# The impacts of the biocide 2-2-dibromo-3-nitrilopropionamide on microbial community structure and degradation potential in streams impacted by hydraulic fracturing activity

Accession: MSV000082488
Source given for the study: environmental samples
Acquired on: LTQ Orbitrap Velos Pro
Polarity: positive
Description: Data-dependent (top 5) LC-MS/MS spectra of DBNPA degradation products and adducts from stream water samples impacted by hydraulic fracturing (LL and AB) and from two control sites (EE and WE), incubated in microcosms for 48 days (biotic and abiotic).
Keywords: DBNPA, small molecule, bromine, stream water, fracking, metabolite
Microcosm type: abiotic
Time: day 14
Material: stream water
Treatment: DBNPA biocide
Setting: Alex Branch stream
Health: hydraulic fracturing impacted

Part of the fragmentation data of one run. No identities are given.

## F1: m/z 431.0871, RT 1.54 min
413.0766; 100
414.0800; 24

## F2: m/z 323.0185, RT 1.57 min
223.0389; 2
251.0339; 19
295.0237; 25
305.0276; 13
323.0187; 100

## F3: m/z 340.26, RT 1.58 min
210.1489; 26
227.1754; 17
228.1594; 6
276.7276; 100
277.2293; 7
322.0346; 13
331.2540; 65

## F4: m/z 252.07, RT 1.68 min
216.0550; 5
223.0390; 5
234.0607; 23
243.0659; 100
252.0713; 10

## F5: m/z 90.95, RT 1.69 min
74.9065; 4
78.9989; 100
83.9967; 52
88.0042; 78
89.0018; 9

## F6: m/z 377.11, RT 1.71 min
321.0505; 11
331.0712; 18
349.0817; 95
377.1130; 100

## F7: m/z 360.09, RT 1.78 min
168.0808; 7
175.0026; 100
185.0836; 20
270.9919; 5
280.9683; 9
287.0898; 15
331.0794; 5
342.0762; 34
360.0888; 29

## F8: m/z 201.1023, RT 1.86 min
108.0444; 42
184.0757; 4
201.1022; 100

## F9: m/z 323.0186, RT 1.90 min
251.0351; 13
295.0252; 15
304.0256; 48
305.0291; 8
323.0202; 100

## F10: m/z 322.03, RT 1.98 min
251.0337; 5
295.0235; 6
303.0399; 5
304.0239; 100
322.0345; 12

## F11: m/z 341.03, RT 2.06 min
210.1489; 28
227.1754; 17
228.1594; 7
276.7277; 100
277.2294; 31
324.9865; 24
331.2541; 62
331.7556; 22

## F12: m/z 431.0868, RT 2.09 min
413.0764; 100
414.0798; 22
